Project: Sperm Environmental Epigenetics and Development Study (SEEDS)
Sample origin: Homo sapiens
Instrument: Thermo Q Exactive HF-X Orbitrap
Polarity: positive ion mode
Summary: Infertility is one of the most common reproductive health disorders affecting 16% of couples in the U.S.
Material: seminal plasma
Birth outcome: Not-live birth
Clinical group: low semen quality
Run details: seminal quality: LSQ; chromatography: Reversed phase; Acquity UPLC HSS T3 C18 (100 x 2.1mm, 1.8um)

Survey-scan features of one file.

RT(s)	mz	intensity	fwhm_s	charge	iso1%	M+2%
409	207.0992	7.2e5	9	-	-	-
410	555.1374	2.3e7	6	-	-	-
410	554.9942	2.1e7	6	-	-	-
410	555.2806	1.8e7	6	-	-	-
410	776.3888	1.7e7	6	1	46	-
410	647.1584	1.4e7	6	-	-	-
410	310.1884	1.4e7	5	-	-	-
410	647.8268	1.3e7	6	-	-	-
410	555.4240	1.1e7	6	-	-	-
410	282.1573	1.1e7	8	-	-	-
410	554.8510	1.0e7	5	-	-	-
410	273.1519	9.0e6	8	-	-	-
410	485.8709	8.5e6	6	-	-	-
410	563.3075	4.4e6	6	1	40	-
410	579.6282	4.1e6	8	3	73	-
410	486.7796	3.1e6	14	-	-	-
410	487.0307	1.7e6	8	-	-	-
410	298.1886	1.7e6	8	-	-	-
410	213.0982	1.2e6	5	-	-	-
410	592.7018	1.0e6	14	-	-	-
410	648.0991	9.7e5	8	-	-	-
410	648.3500	9.5e5	6	-	-	-
410	507.3174	8.1e5	5	-	-	-
412	479.3116	1.2e7	6	1	29	-
412	231.1541	4.5e6	9	2	29	-
412	481.3272	3.9e6	6	-	-	-
412	567.3063	3.5e6	6	-	-	-
412	708.8810	3.3e6	6	-	-	-
412	708.6304	3.2e6	8	-	-	-
412	490.2913	2.1e6	17	1	33	-
412	245.1571	2.1e6	11	-	-	-
412	740.6255	1.5e6	22	2	68	-
412	592.9022	1.4e6	14	-	-	-
412	592.5013	1.2e6	9	-	-	-
412	740.3751	1.0e6	16	2	141	-
412	593.1033	7.4e5	11	-	-	-
412	211.1440	6.6e5	8	-	-	-
412	605.5568	6.6e5	9	-	-	-
413	163.9767	1.9e7	16	-	-	-
413	668.3397	9.0e5	5	-	-	-
413	299.1782	6.5e5	6	-	-	-
415	500.5301	2.1e6	11	-	-	-
416	173.0289	1.9e7	20	-	-	-
416	196.0030	1.3e7	100	-	-	-
416	215.1254	1.0e7	6	-	-	-
416	166.9849	9.1e6	11	-	-	-
416	593.3185	3.2e6	9	-	-	-
416	304.6806	2.4e6	6	-	-	-
416	346.2055	1.5e6	5	-	-	-
416	153.0339	1.2e6	363	-	-	-
418	132.9583	1.1e7	46	-	-	-
418	118.9791	1.1e7	100	-	-	-
418	465.2596	9.5e6	6	-	-	-
419	486.0255	8.4e6	6	2	56	-
419	486.2764	7.8e6	9	-	-	-
419	890.1858	3.0e6	5	-	-	-
419	673.5840	1.2e6	6	-	-	-
419	129.0911	1.1e6	11	-	-	-
421	327.1807	1.0e7	9	-	-	-
421	677.3324	4.5e6	8	2	62	-
421	677.5832	3.8e6	9	2	45	-
421	300.2168	3.5e6	5	-	-	-
421	297.1807	2.3e6	11	-	-	-
421	274.1598	1.8e6	9	-	-	-
421	902.7747	1.5e6	8	3	128	-
421	565.3236	1.5e6	9	-	-	-
421	566.9051	1.4e6	8	-	-	-
421	542.6707	1.1e6	9	-	-	-
421	776.6496	8.1e5	20	-	-	-
421	648.3684	6.6e5	8	-	-	-
422	776.9874	2.4e6	6	-	-	-
422	647.6568	2.2e6	6	-	-	-
422	501.0323	2.1e6	8	-	-	-
422	500.7807	2.0e6	14	-	-	-
422	272.1855	1.9e6	8	-	-	-
422	232.1619	1.8e6	15	-	-	-
422	777.1875	1.7e6	6	-	-	-
422	647.4895	1.7e6	6	-	-	-
422	586.2839	7.6e5	11	-	-	-
422	732.6036	6.5e5	12	-	-	-
424	241.1671	1.5e6	13	-	-	-
426	517.7491	1.7e7	5	-	-	-
426	254.1624	4.8e6	6	-	-	-
426	193.0836	3.5e6	9	-	-	-
426	504.2706	2.9e6	6	-	-	-
426	709.1327	1.9e6	12	-	-	-
426	153.0911	7.6e5	14	-	-	-
426	181.0836	6.9e5	12	-	-	-
427	438.2487	1.7e7	4	-	-	-
427	567.2915	1.4e6	10	-	-	-
429	577.7671	1.6e7	6	-	-	-
429	577.5166	1.2e7	6	2	76	-
429	255.1702	3.2e6	12	2	25	-
429	246.1650	8.4e5	10	-	-	-
430	482.0263	1.3e6	10	-	-	-
430	482.2758	1.3e6	9	-	-	-
430	620.9191	1.1e6	13	-	-	-
431	917.8686	8.3e6	4	-	-	-
431	917.6679	7.5e6	4	-	-	-
431	605.0547	5.1e6	6	-	-	-
